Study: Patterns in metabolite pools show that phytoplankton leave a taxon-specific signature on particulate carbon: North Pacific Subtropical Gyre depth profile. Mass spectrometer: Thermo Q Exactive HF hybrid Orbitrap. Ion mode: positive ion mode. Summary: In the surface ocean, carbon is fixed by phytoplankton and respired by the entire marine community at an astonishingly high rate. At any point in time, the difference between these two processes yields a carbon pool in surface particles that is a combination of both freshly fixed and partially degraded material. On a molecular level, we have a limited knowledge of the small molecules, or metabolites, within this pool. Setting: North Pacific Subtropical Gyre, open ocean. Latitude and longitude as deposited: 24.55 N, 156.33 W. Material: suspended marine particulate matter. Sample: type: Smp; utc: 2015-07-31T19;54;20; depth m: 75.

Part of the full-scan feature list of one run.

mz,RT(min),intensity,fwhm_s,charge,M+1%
165.164,7.87,3.8e4,8,-,-
111.021,7.88,2.6e5,6,-,-
265.104,7.89,4.8e4,5,-,-
91.030,7.89,3.7e4,6,-,-
433.223,7.89,6.6e4,3,1,28
299.183,7.90,7.1e4,3,-,-
171.138,7.90,5.6e4,4,-,-
403.322,7.90,4.2e4,3,-,-
322.243,7.91,1.1e5,4,1,21
272.186,7.91,7.8e4,3,-,-
195.138,7.91,6.1e4,3,-,-
380.246,7.91,4.3e4,4,-,-
300.217,7.91,1.4e5,3,1,16
375.291,7.91,5.3e4,4,-,-
340.253,7.91,4.1e4,4,-,-
208.040,7.92,5.0e5,128,-,-
201.185,7.92,2.6e5,2,-,-
183.175,7.92,1.6e5,2,-,-
223.163,7.92,1.6e5,2,1,14
260.122,7.92,1.3e5,3,1,14
151.097,7.92,9.0e4,3,-,-
224.012,7.92,7.9e4,3,-,-
126.055,7.92,5.9e4,2,-,-
304.232,7.92,5.2e4,4,-,-
172.170,7.92,5.1e4,3,-,-
183.136,7.92,4.8e4,2,-,-
216.096,7.92,4.7e4,9,-,-
179.107,7.92,4.1e4,31,-,-
181.102,7.92,3.9e4,2,-,-
217.162,7.92,3.3e4,24,-,-
111.044,7.93,3.6e5,2,-,-
199.988,7.93,3.1e5,11,-,-
198.186,7.93,3.0e5,3,1,11
195.123,7.93,2.1e5,2,-,-
109.029,7.93,1.8e5,2,-,-
129.055,7.93,1.2e5,2,-,-
99.045,7.93,1.1e5,2,-,-
115.039,7.93,1.1e5,2,-,-
145.050,7.93,1.1e5,2,-,-
123.056,7.93,9.1e4,5,-,-
